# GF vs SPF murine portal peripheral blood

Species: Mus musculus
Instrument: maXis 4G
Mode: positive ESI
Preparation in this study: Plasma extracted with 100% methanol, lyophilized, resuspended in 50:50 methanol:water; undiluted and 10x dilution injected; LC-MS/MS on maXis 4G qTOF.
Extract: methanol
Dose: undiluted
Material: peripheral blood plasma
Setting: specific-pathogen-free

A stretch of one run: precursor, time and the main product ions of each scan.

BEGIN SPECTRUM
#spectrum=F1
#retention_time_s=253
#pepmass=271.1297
123.0435 3.7
137.0485 5.0
139.9996 4.4
145.9425 3.8
161.0658 13.4
172.9868 4.3
174.0929 3.7
176.0361 3.4
176.9745 5.2
183.0368 4.7
183.0757 5.1
189.0448 16.9
207.0558 3.7
225.1645 5.2
227.0995 8.1
240.9783 3.7
246.9828 3.8
248.9780 4.3
255.0918 3.8
255.1322 6.2
261.0732 4.2
271.1293 100.0
END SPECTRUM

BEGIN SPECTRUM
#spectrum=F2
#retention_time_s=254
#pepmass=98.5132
78.0007 24.9
80.9734 45.7
87.0058 100.0
96.0115 28.9
END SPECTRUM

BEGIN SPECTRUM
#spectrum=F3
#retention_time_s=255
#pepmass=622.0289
212.9176 1.6
225.9290 2.5
228.9142 1.6
229.9235 2.4
245.9380 2.3
246.9219 1.6
267.9419 1.9
268.9260 1.6
269.9333 1.7
289.9420 2.0
292.9272 1.7
331.9549 2.8
351.9595 1.7
393.9678 1.4
413.9749 2.2
415.9684 1.7
455.9848 4.4
475.9854 2.2
477.9817 3.7
540.0091 11.7
558.0213 2.0
622.0272 100.0
END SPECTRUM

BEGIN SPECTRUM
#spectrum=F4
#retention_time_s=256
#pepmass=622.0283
185.9498 1.8
212.9147 1.7
225.9256 1.8
227.9239 2.6
229.9222 2.4
245.9428 2.0
246.9203 2.1
265.9487 1.9
287.9513 3.0
289.9434 2.6
290.9284 2.0
291.9410 2.3
331.9532 2.5
391.9738 2.0
393.9710 2.4
455.9870 1.9
457.9788 1.7
475.9888 3.0
477.9875 3.2
540.0073 8.4
558.0161 3.7
622.0278 100.0
END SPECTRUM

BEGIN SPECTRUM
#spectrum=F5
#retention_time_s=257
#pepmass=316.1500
89.0621 3.1
111.0410 2.4
122.0623 2.7
133.0653 2.9
136.9311 3.2
149.0583 7.5
165.0929 2.6
196.9119 2.7
197.0479 2.5
203.0575 2.9
205.0808 3.5
207.0891 3.7
208.0552 4.1
233.9780 3.9
239.1118 2.7
252.9182 4.2
274.9388 2.7
280.1059 2.9
281.0317 3.6
313.1431 3.1
314.1476 16.2
316.1477 100.0
END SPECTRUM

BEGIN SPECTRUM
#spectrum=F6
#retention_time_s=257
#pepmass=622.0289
164.9589 2.7
212.9153 1.7
227.9238 2.1
229.9221 1.8
245.9373 2.6
246.9187 1.8
247.9334 3.6
248.9168 2.6
254.9242 1.7
269.9338 4.1
274.9315 2.2
289.9449 1.7
290.9266 2.9
331.9601 2.6
393.9737 2.3
413.9774 2.1
455.9888 2.5
475.9965 4.5
540.0071 10.4
558.0127 3.0
569.3212 1.9
622.0304 100.0
END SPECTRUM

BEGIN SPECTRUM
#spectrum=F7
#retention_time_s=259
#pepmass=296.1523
115.0798 17.5
133.0854 15.5
165.0688 13.8
169.0644 17.5
169.9957 16.2
170.9318 14.8
202.9890 13.5
215.0214 14.8
222.9714 15.1
229.0435 16.2
229.0728 13.5
229.0961 14.8
245.0794 17.8
253.1453 13.8
272.1300 21.2
273.1259 20.5
275.2603 16.2
277.1125 19.9
293.1497 21.2
294.0894 15.1
294.1447 56.9
296.1534 100.0
END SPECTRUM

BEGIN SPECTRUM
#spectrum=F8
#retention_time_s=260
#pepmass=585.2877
89.0628 8.1
107.0546 6.5
133.0856 29.8
151.0484 7.3
195.1290 7.3
237.1397 6.3
239.1522 10.8
261.1395 7.3
265.9780 6.6
347.1919 8.1
411.1777 7.2
420.3290 6.1
420.3692 6.6
450.9081 8.2
460.0708 12.5
463.9553 7.5
525.2888 39.3
560.7682 8.1
576.2180 6.3
582.9672 7.0
583.2910 100.0
585.2905 75.1
END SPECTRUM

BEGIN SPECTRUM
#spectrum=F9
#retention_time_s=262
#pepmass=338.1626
89.0607 4.6
90.0662 0.5
99.0456 1.2
111.0481 0.7
129.0563 0.8
133.0896 2.2
155.0708 0.8
164.0921 0.7
168.9774 0.6
173.0802 2.3
177.1104 1.0
183.0747 0.6
209.1088 0.7
260.1185 0.7
261.1345 1.0
276.9477 0.5
328.6565 0.5
335.1516 1.3
335.6552 2.8
336.1573 6.5
336.6606 1.0
338.1623 100.0
END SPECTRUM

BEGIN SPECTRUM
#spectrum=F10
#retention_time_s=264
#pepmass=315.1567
89.0613 3.8
133.0866 3.9
144.0788 1.7
145.0184 3.7
163.0272 2.8
166.0893 1.5
174.0747 2.6
183.0780 1.8
189.0455 6.2
196.0868 2.6
205.0885 1.6
207.0565 5.5
218.0997 4.0
227.1066 1.5
233.0710 7.5
240.1146 3.9
251.0795 4.1
262.1252 2.6
271.1294 3.8
277.0972 7.9
293.1440 12.3
315.1563 100.0
END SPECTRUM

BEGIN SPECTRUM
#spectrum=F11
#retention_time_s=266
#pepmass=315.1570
120.0445 5.6
122.0663 5.4
135.0826 5.4
139.0014 6.2
145.0178 7.5
149.0630 6.6
161.0615 7.6
181.0392 5.4
183.0833 9.4
189.0422 9.7
190.0908 5.4
205.0886 7.0
207.0571 6.0
218.0985 7.5
221.0401 5.8
234.0754 6.4
238.0767 5.3
251.0837 15.4
271.1278 8.2
277.0926 6.4
295.0400 5.3
315.1568 100.0
END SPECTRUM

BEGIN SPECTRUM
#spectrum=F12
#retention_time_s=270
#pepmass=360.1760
111.0458 2.0
122.0680 2.3
133.0890 7.4
137.0559 2.2
148.9297 2.0
155.0729 2.4
173.0779 2.5
174.0910 2.0
177.0813 2.3
177.1115 4.3
187.0259 2.0
217.1058 2.2
218.9331 1.9
261.1317 2.4
283.1951 2.0
287.1455 2.2
299.0886 2.0
309.0608 2.2
340.6837 2.0
358.1666 5.0
358.6600 2.0
360.1766 100.0
END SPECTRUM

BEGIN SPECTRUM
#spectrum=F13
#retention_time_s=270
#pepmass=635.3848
87.0449 9.9
89.0606 85.8
90.0648 4.0
131.0702 7.0
133.0869 100.0
134.0889 8.0
175.0966 6.4
177.1129 59.6
178.1172 6.5
219.1239 3.4
221.1404 20.9
222.1433 2.5
265.1645 7.8
309.1874 7.9
327.2026 5.1
353.2183 4.5
397.2452 5.6
415.2555 2.8
503.3063 2.5
547.3324 3.4
591.3564 5.4
635.3839 67.1
END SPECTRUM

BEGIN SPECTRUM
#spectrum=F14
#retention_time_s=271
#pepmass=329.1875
89.0607 100.0
90.0636 8.9
102.0690 2.5
107.0735 2.6
124.0829 2.6
130.9988 4.6
131.0733 3.9
133.0877 56.4
134.0943 5.0
144.0781 41.9
155.1015 2.5
166.0903 54.9
177.1117 23.4
178.1195 3.2
188.1039 16.2
196.1241 2.9
210.1163 13.4
221.1377 13.1
222.1460 5.3
265.1674 2.7
307.6843 2.7
309.2724 2.6
END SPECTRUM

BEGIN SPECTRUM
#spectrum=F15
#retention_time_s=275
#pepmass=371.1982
87.0452 30.5
89.0612 100.0
129.0541 38.1
130.0577 8.5
133.0855 80.9
175.0959 9.3
177.1133 37.0
186.0895 12.1
188.0744 7.7
188.1019 8.8
208.1007 29.7
209.0730 8.9
221.1379 10.1
230.1158 21.6
252.1286 10.9
261.1353 14.4
303.1413 14.6
305.1576 20.2
331.1779 10.1
347.1723 19.2
349.1860 12.8
350.1894 8.1
END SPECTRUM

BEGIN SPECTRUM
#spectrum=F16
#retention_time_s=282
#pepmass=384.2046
89.0607 9.6
90.0636 1.8
131.0739 1.0
133.0861 7.7
144.0785 3.7
155.0725 0.8
166.0911 5.5
174.0730 1.0
177.1133 2.9
188.1041 1.8
210.1172 3.1
254.1430 1.9
263.1423 1.5
277.0970 2.0
360.1853 0.9
373.2119 0.8
373.7218 1.6
381.1882 1.4
381.6964 8.9
382.1916 7.1
382.7032 2.2
384.2047 100.0
END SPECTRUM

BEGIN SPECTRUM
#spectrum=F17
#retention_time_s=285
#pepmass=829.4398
87.0456 1.1
89.0602 3.2
90.0691 0.8
133.0864 1.2
134.0917 0.8
214.9569 0.7
305.1628 1.3
397.2396 1.1
399.0491 0.7
412.0432 0.7
711.1955 0.9
767.4605 1.3
768.4710 2.3
781.1235 0.9
808.4577 1.8
808.4993 0.9
809.4630 1.2
810.4858 0.9
825.4861 2.3
826.4875 2.1
827.4505 0.7
829.4404 100.0
END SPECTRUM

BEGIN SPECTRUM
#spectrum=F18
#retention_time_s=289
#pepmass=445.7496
87.0456 17.2
89.0606 100.0
111.0438 18.4
133.0857 55.8
144.0759 11.2
166.0911 12.3
177.1126 39.4
207.0519 10.2
208.1017 13.1
210.1122 13.0
233.0718 11.9
252.1291 17.4
261.1266 10.2
277.0963 9.9
296.1524 10.4
305.1590 10.8
349.1871 10.9
393.2104 19.0
406.2480 18.0
426.2456 19.4
435.2234 10.5
437.2369 67.6
END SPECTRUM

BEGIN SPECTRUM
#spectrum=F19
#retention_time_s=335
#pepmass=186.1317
75.0273 10.6
89.0443 7.5
93.0372 4.0
99.0632 8.7
107.0524 4.9
109.0639 4.1
127.0911 13.5
128.0960 3.8
131.0000 3.5
135.0820 3.7
145.1052 20.9
145.9350 3.9
161.1011 3.4
162.0052 4.0
163.1159 100.0
163.9457 7.6
164.1181 6.9
167.1060 3.4
169.0963 3.8
181.1282 36.8
182.0920 3.6
186.1329 6.4
END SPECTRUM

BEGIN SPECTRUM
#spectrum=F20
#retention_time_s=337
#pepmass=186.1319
75.0266 12.1
77.0071 4.2
79.0231 4.0
89.0437 5.0
99.0620 4.8
117.0696 4.6
123.0830 4.5
127.0941 12.2
132.9703 3.0
139.0807 4.3
145.1049 36.3
145.9217 4.8
155.1002 2.4
159.9679 2.4
161.0161 3.3
162.0394 3.1
163.0390 2.8
163.1165 100.0
164.1221 4.8
181.1254 13.6
181.9529 8.2
186.1337 19.4
END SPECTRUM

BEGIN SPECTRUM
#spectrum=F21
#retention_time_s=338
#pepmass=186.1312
75.0276 24.1
77.0059 3.2
84.9609 6.3
93.0367 6.0
96.0081 3.6
99.0650 3.4
102.9701 2.9
109.0629 3.1
117.0760 4.9
117.9779 3.2
121.0703 5.7
127.0945 30.7
128.0943 8.0
128.9541 3.2
145.1050 41.6
163.1150 100.0
164.1199 6.5
165.0299 3.3
165.1155 4.4
171.0316 4.0
181.1286 18.3
186.1320 17.5
END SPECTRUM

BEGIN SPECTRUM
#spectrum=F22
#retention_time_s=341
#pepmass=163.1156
79.0204 22.4
85.0297 20.6
89.0091 21.8
99.0460 20.6
107.0760 20.0
110.0418 22.9
117.0899 21.2
119.0497 21.2
121.9703 17.1
122.0574 30.0
127.0931 38.8
128.0510 45.3
137.0564 71.8
140.0605 100.0
141.0286 24.1
145.1053 37.6
147.0802 70.0
149.0646 97.1
151.0718 18.8
153.0211 18.8
160.0733 25.9
163.1145 82.4
END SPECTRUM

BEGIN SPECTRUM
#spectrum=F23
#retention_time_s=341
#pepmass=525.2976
87.0450 41.7
89.0593 100.0
91.0451 16.7
99.0488 15.5
113.0627 30.0
133.0875 50.1
134.0902 17.7
155.0956 25.9
177.1122 49.9
189.0457 33.1
194.0836 16.1
199.1280 38.2
203.0415 21.1
221.1408 16.7
233.0704 34.4
284.9629 16.4
375.1606 28.4
415.2584 20.2
423.2049 16.4
437.2206 15.8
481.2662 17.7
525.2944 16.4
END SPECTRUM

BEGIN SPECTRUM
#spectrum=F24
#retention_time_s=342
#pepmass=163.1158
86.9384 10.8
88.0259 21.6
89.0412 24.9
93.0377 15.8
114.9554 15.4
115.0382 13.7
116.0335 18.3
128.0573 23.2
128.0916 14.9
130.0557 13.3
134.0635 17.0
137.0569 37.4
139.0063 17.4
140.0621 22.4
141.0011 10.8
147.0817 22.4
149.0638 100.0
151.0699 39.0
153.0478 15.4
159.0638 12.0
161.0671 13.7
163.1153 43.2
END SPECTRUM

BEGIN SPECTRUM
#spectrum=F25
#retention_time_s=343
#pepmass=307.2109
119.0857 11.9
121.0148 20.6
135.0852 12.2
137.0107 21.4
153.0073 17.7
179.0436 15.2
186.0465 12.7
217.1252 13.2
223.1212 25.9
227.1106 13.2
233.0409 12.4
239.1180 12.7
240.1175 11.4
254.1656 10.7
259.9773 13.7
270.1486 13.4
275.1075 11.7
279.0689 14.9
285.9058 13.4
287.1302 14.4
305.1760 10.7
307.2138 100.0
END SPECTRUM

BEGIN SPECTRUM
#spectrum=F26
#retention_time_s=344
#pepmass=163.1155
85.0290 13.5
89.0055 49.4
98.0144 20.0
107.0727 18.2
109.0164 22.4
110.0403 25.3
117.9328 21.2
117.9770 15.3
119.0454 22.4
119.9189 28.2
126.0467 27.6
137.0134 18.8
137.0587 49.4
139.9867 34.1
140.0576 36.5
145.0649 17.7
145.1131 31.2
149.0648 47.7
150.0640 23.5
150.8226 16.5
160.0745 32.9
163.1136 100.0
END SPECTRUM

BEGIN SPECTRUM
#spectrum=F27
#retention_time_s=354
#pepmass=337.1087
147.0837 14.1
158.9315 13.8
165.0508 11.9
181.0827 12.9
186.1303 15.8
200.9860 10.9
203.0505 12.9
208.9945 15.8
253.0969 12.2
256.9496 11.6
281.0021 11.6
283.1247 12.2
293.0779 13.2
294.9112 14.1
300.9897 16.4
302.0143 13.8
308.8900 13.2
314.3773 15.4
315.1479 15.1
331.2412 15.1
335.2144 15.8
337.1073 100.0
END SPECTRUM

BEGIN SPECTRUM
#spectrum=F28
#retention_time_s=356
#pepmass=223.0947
81.0711 1.3
95.0914 1.3
107.0845 1.5
116.0720 1.4
120.9163 1.2
127.1140 1.3
139.0069 1.1
140.9209 1.5
144.0173 1.7
148.9436 1.3
157.0176 1.7
159.9696 1.1
176.0374 1.4
179.0486 1.6
181.0784 1.3
182.9961 14.9
184.0754 1.8
195.1236 1.2
201.0090 11.8
207.0436 1.1
219.0187 12.1
223.0950 100.0
END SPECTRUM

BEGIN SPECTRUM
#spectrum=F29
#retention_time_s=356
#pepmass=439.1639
139.0077 5.9
164.9862 29.5
182.9965 41.9
183.9999 4.8
201.0077 44.9
219.0192 14.2
234.1177 2.9
239.0603 24.2
241.0742 3.3
257.0682 21.1
258.0635 3.4
275.0813 90.3
276.0854 11.7
277.0839 5.3
293.0885 8.4
339.1177 2.9
348.1152 4.4
383.0088 5.3
383.1069 5.2
401.1317 3.2
437.1498 2.9
439.1651 100.0
END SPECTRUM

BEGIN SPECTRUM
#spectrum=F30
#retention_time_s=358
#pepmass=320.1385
81.0356 16.2
99.0451 47.1
120.9937 7.3
127.0406 99.5
128.0441 10.0
139.0069 19.8
157.0195 6.7
164.9873 21.2
173.0292 6.3
182.9981 42.1
183.1049 45.8
184.0000 11.2
201.0073 23.8
201.0617 25.2
203.0165 6.5
219.0170 25.5
239.0610 17.4
257.0689 29.9
261.1156 6.7
275.0795 100.0
279.0740 7.4
293.0911 12.5
END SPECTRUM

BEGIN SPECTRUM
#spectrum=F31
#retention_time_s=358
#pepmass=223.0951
98.0710 1.5
124.9915 1.4
127.0411 1.4
130.0190 1.3
131.9709 1.5
139.0053 2.2
154.9831 1.3
156.0901 1.7
157.0177 1.4
164.9854 1.4
168.0679 1.4
177.0401 1.4
177.9570 1.6
180.0956 1.6
182.9966 9.9
192.0567 1.4
201.0087 4.7
204.9950 1.5
207.0573 1.9
209.0151 2.9
219.0199 20.9
223.0954 100.0
END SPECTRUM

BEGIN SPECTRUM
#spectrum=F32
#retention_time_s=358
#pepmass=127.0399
81.0349 11.7
84.9403 5.1
84.9601 20.1
97.0284 3.2
99.0441 100.0
99.0676 3.0
100.0491 4.7
102.9714 3.8
104.0194 3.1
112.8985 3.5
116.0031 3.1
124.0327 3.5
127.0400 12.1
END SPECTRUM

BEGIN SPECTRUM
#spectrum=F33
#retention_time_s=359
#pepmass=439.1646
164.9866 31.4
174.0442 14.5
180.0694 13.3
182.9954 40.2
184.0042 15.1
191.0199 13.3
201.0094 26.3
219.0194 20.2
225.9426 14.5
237.1165 15.7
238.1582 13.3
239.0632 68.0
239.1582 12.4
243.9668 13.3
257.0753 56.8
265.1318 13.0
275.0816 55.9
277.0504 12.7
349.2127 13.3
377.1933 15.7
437.2202 13.9
439.1664 100.0
END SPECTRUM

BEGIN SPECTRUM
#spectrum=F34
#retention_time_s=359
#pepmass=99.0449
81.0381 10.2
82.0671 9.9
87.0043 59.1
96.0096 10.2
99.0447 100.0
END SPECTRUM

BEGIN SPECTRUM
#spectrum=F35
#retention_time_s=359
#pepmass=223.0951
98.9737 5.5
119.0516 7.5
123.1200 5.2
141.9624 7.5
159.9742 5.4
164.9852 4.2
165.0754 4.7
166.0772 6.1
169.0247 4.8
175.0366 6.9
181.0889 22.5
182.9498 6.8
182.9994 22.7
196.0230 5.0
199.0643 4.8
200.9744 23.4
201.0068 9.6
203.8572 4.8
207.0347 8.1
216.9698 5.0
219.0184 27.9
223.0940 100.0
END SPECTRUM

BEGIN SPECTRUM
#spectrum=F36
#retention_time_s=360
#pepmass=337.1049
130.0498 10.5
146.9849 14.0
166.9996 9.3
178.0748 11.4
193.0053 11.1
207.1112 12.2
219.0149 18.9
230.0994 12.2
239.1270 8.7
258.0708 8.7
264.0638 9.3
266.1092 9.6
271.0517 11.7
276.0853 10.8
287.0442 9.6
291.0053 10.8
296.0467 10.8
299.0169 9.6
326.8810 12.5
327.8931 10.5
335.2214 12.0
337.1083 100.0
END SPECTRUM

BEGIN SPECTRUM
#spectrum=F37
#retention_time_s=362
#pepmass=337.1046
97.0715 18.7
133.1079 18.3
142.0945 10.9
193.0025 16.2
203.0338 11.6
222.1105 13.0
231.9821 10.9
239.1421 13.7
250.9721 11.6
261.1459 11.3
263.0540 12.3
277.1250 11.3
283.1114 20.8
289.0204 13.4
289.9769 11.3
293.9330 14.8
315.0308 12.3
317.1271 14.4
321.2212 12.0
335.0294 13.4
335.2201 11.3
337.1078 100.0
END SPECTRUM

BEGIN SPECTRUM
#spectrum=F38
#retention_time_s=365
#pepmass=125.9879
84.9609 100.0
85.1163 7.8
90.9499 12.6
97.0319 12.2
98.9421 14.1
109.0301 8.5
110.9726 11.9
116.0409 11.5
119.0040 9.6
END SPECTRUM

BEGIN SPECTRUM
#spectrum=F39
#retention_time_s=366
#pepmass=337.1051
111.0839 10.1
149.0151 10.1
161.0802 15.9
165.0080 9.3
172.0177 9.8
183.9748 10.1
215.9931 8.1
239.0996 9.1
239.9631 8.3
240.9233 7.8
244.0448 8.8
245.0802 8.1
251.0660 11.6
253.1065 7.6
261.1454 11.1
269.0276 9.6
274.0868 8.6
275.1409 7.6
295.1950 10.3
314.2056 8.6
331.9898 8.1
337.1066 100.0
END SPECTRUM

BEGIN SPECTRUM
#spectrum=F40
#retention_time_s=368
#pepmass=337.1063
115.9533 11.8
131.0689 8.3
139.0337 8.1
143.0980 8.3
165.0110 8.3
176.9142 8.1
184.9910 12.3
191.0602 8.3
202.1095 11.3
202.8743 9.3
203.1150 8.1
237.0061 8.8
244.0586 8.8
256.1021 8.8
265.0733 9.6
289.1417 10.6
290.9099 9.1
313.2123 8.1
319.1698 10.1
328.1094 9.1
335.2101 12.8
337.1049 100.0
END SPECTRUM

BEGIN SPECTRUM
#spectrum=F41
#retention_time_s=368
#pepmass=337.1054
97.0712 11.9
105.0693 10.7
112.9942 9.5
138.9526 11.2
143.0101 8.5
191.9662 8.7
193.0035 8.0
195.1127 8.7
206.0916 8.5
209.1188 14.2
246.9570 8.2
247.0775 13.7
269.1103 8.5
279.0922 10.9
279.2541 8.0
293.1161 11.9
299.1433 8.2
299.2041 9.2
299.9924 11.9
318.2127 9.0
335.1782 9.0
337.1050 100.0
END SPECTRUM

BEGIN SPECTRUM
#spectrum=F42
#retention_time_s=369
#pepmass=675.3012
86.0990 12.5
91.0462 8.9
143.0754 9.6
233.0683 16.7
251.1228 11.1
364.8987 9.4
370.0070 9.6
402.2303 9.6
430.1740 16.3
448.1810 15.4
450.1964 17.6
452.5007 10.0
460.2224 34.1
461.2334 10.5
474.2034 19.4
506.2313 100.0
507.2448 12.0
532.6135 9.6
534.3917 9.8
566.6146 12.7
575.9661 9.6
669.7676 11.6
END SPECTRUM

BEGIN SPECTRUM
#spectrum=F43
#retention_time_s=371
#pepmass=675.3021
80.0552 20.8
133.0882 25.2
251.1163 22.6
256.1382 18.6
265.8560 19.0
283.1835 18.1
360.1693 18.1
373.9647 19.0
376.9635 18.6
384.8844 24.3
401.1775 21.7
430.2370 21.2
460.2235 75.7
461.2209 39.4
506.1767 18.6
506.2277 100.0
507.2178 20.8
593.3049 19.5
609.9131 24.8
644.0907 19.0
661.1410 21.7
666.3821 22.6
END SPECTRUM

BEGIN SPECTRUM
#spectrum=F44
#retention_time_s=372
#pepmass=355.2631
83.9742 12.1
93.0709 12.8
95.0820 9.2
111.0884 8.6
119.0838 13.2
121.1041 14.4
142.0805 14.0
143.0878 8.6
147.1169 11.7
159.1151 14.2
188.1508 10.0
197.1376 10.0
199.1502 22.4
225.0834 8.6
255.2125 8.8
279.0394 8.6
285.0002 9.0
287.0417 8.6
310.2621 9.2
320.2549 10.0
337.2579 13.8
355.2679 100.0
END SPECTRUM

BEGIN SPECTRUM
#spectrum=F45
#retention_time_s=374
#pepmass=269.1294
101.0615 10.0
165.0713 9.6
168.0806 8.0
170.0468 8.0
174.0898 8.6
180.0801 14.6
183.0863 10.6
191.0141 8.0
192.9372 8.0
196.0595 9.6
196.1246 12.4
198.0920 20.0
198.1096 13.6
209.0839 14.8
215.1550 10.0
219.0841 14.0
221.8501 8.0
225.1030 18.0
226.1105 17.6
237.1027 17.0
267.1212 8.6
269.1284 100.0
END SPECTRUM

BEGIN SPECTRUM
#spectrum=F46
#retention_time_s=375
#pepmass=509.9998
111.0857 14.2
158.1035 13.2
167.0195 14.2
183.0696 39.1
201.0771 51.4
205.0858 15.1
212.9684 13.9
219.0874 25.9
237.1003 44.5
261.1070 16.4
270.9188 13.9
271.0432 13.9
304.8401 14.5
345.2048 29.7
358.9939 15.8
361.9746 13.9
363.2069 100.0
381.2163 18.9
427.0322 13.2
443.1296 13.9
443.9447 13.9
489.3128 12.9
END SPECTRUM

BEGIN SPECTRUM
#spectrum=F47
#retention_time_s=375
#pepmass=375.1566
157.0167 12.3
169.1152 11.8
173.1316 24.3
183.0683 19.3
185.0806 11.6
199.0869 26.1
213.1025 51.8
214.1126 14.6
227.1393 18.9
238.0819 13.4
255.1123 17.5
271.1062 41.6
272.1158 16.4
273.1326 19.8
287.1410 38.0
299.1045 17.5
300.0800 13.9
312.9630 12.5
332.1350 13.9
347.1623 65.5
355.2706 15.0
375.1536 100.0
END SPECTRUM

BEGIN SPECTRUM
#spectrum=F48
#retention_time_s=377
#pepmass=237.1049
95.0849 33.8
121.9587 61.5
123.0826 32.3
126.9734 49.2
131.0017 53.9
135.0779 44.6
139.0037 36.9
139.0759 53.9
164.9789 50.8
175.0298 60.0
177.0079 50.8
177.0556 46.2
178.1208 100.0
186.0266 49.2
200.1013 53.9
202.9719 43.1
204.1395 46.2
218.0811 43.1
219.0892 49.2
220.0726 35.4
231.0612 70.8
235.1305 61.5
END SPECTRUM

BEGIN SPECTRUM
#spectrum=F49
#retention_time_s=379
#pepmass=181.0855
84.9611 9.0
98.9768 8.7
113.9604 3.1
120.9165 10.1
123.0800 13.4
129.9784 5.6
135.0788 47.3
138.0546 10.1
141.9237 12.0
141.9601 26.9
146.9968 12.0
156.1416 11.5
159.0683 12.0
159.9673 5.9
164.0390 5.0
164.9882 7.3
178.9661 5.3
181.0830 100.0
END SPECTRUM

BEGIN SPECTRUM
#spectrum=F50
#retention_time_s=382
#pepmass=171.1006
86.0985 10.2
88.9548 5.1
107.0891 9.9
109.1037 7.3
111.0715 4.8
125.9654 7.3
128.0234 9.6
128.9874 6.8
131.9286 11.3
132.0053 7.1
140.0103 9.3
140.9530 7.1
143.9267 11.9
147.9414 6.8
149.9430 10.2
150.0129 10.4
159.0720 12.7
160.0424 7.3
171.0998 100.0
END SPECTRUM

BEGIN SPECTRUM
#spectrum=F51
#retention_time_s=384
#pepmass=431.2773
89.0656 14.8
122.0324 17.3
136.0075 14.4
164.0183 14.4
177.0044 16.6
183.1155 11.2
198.0016 18.1
215.0726 11.2
229.0417 14.8
258.0814 11.9
303.1078 11.9
307.0901 10.8
321.9820 14.1
367.6590 13.4
376.0128 18.4
388.1771 10.8
398.0410 11.9
402.1401 11.9
406.0154 13.7
428.1590 12.6
428.2992 11.2
431.2763 100.0
END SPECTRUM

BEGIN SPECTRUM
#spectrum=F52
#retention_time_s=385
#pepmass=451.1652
125.1052 7.4
137.0456 7.3
143.9012 7.6
165.0323 13.0
166.0312 5.6
175.0166 18.3
187.1478 6.2
191.0240 6.6
209.0561 5.5
222.1038 11.8
227.0452 11.3
275.0685 12.0
313.1130 8.8
331.1267 36.4
345.0813 5.5
377.0951 14.3
387.1983 15.7
395.0992 100.0
396.1143 12.1
433.1564 7.4
445.2123 6.2
451.1600 54.9
END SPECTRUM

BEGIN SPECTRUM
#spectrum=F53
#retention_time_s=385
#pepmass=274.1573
91.0590 64.2
116.0539 55.2
129.9636 77.6
135.0760 65.7
139.0760 55.2
160.1292 55.2
162.9934 70.2
186.0532 59.7
187.1517 59.7
190.9888 61.2
193.0001 56.7
195.1425 100.0
196.1437 71.6
199.1418 86.6
201.0826 62.7
215.1212 59.7
219.0460 65.7
233.1331 55.2
246.9945 56.7
252.1152 52.2
256.1703 71.6
257.1678 62.7
END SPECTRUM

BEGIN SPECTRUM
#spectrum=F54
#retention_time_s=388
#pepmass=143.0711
84.9599 13.5
85.0299 8.8
85.0674 8.8
88.9355 8.5
89.9459 11.3
103.9556 24.5
109.0657 9.7
113.9641 16.9
119.0227 10.0
121.9680 100.0
125.9891 7.8
126.0631 15.7
131.9625 30.1
137.0558 11.6
END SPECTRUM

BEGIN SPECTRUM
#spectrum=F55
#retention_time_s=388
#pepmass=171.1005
90.9011 4.8
97.9891 11.1
100.9918 9.3
125.1022 9.0
126.1065 10.2
128.9894 10.5
129.9331 9.0
130.0061 5.7
132.0043 5.4
147.9483 7.5
148.0502 9.3
149.9458 9.3
150.0131 8.4
153.0211 5.1
153.0540 12.6
156.9777 7.8
157.0153 10.5
160.0667 11.7
164.9834 8.4
165.0051 32.9
171.1021 100.0
END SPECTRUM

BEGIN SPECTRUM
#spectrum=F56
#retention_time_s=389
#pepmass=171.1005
88.0162 6.5
97.0657 6.7
100.9907 5.1
111.1190 7.6
112.0462 6.3
113.0572 6.0
126.9790 6.2
128.9881 12.7
130.0099 9.9
138.0473 6.7
149.9419 8.5
150.0150 6.0
152.1093 2.3
153.1263 5.3
155.9775 6.7
156.9787 4.0
165.0059 19.2
171.1003 100.0
END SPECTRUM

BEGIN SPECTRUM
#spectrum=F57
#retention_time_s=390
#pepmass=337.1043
129.9726 9.6
154.9426 11.3
164.0367 10.5
183.0757 8.6
190.8890 9.6
191.0411 9.1
191.1791 12.6
205.0813 9.6
206.1180 11.5
206.9718 10.5
207.0317 7.8
221.1304 8.9
264.9714 8.0
295.1300 8.6
297.0053 8.6
309.0832 13.9
318.2107 10.2
319.8835 13.1
321.1765 9.9
335.1745 10.2
335.2126 8.9
337.1060 100.0
END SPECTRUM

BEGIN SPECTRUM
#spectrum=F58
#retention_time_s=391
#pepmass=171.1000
83.0237 11.0
95.0523 11.0
120.0064 8.3
125.9662 10.1
128.9480 5.2
129.9360 12.2
130.0582 3.7
130.9722 14.4
131.9313 52.3
144.0046 12.5
144.0602 4.0
148.9887 9.8
149.9399 22.6
150.0130 7.6
150.0249 8.6
153.0917 10.7
153.9569 13.1
160.0358 13.5
167.0394 13.8
171.1020 100.0
END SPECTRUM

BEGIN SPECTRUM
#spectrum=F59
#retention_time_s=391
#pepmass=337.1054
85.0267 8.6
121.0661 14.2
145.0661 5.9
148.9970 8.0
172.9544 6.2
173.0309 10.2
185.9881 9.2
197.0050 7.8
198.0196 7.1
219.0354 8.0
222.9139 7.3
231.2071 7.4
234.0632 6.1
255.0630 8.6
257.0502 7.3
277.1100 7.1
284.0478 7.6
306.1726 6.1
331.2020 9.0
335.1768 8.0
335.2302 8.5
337.1054 100.0
END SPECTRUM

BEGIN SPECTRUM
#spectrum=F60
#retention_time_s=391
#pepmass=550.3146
79.0519 14.3
127.0695 20.5
133.0867 13.3
184.0751 100.0
190.9653 13.3
220.1845 13.6
246.9830 18.1
293.1053 17.1
295.1144 14.0
311.1266 22.9
339.9438 15.7
395.0803 16.4
403.0456 13.6
439.0974 14.0
476.0601 13.6
478.9251 14.7
519.5091 14.3
527.5010 23.9
535.3088 14.0
537.5012 20.1
547.2603 14.3
550.3105 62.8
END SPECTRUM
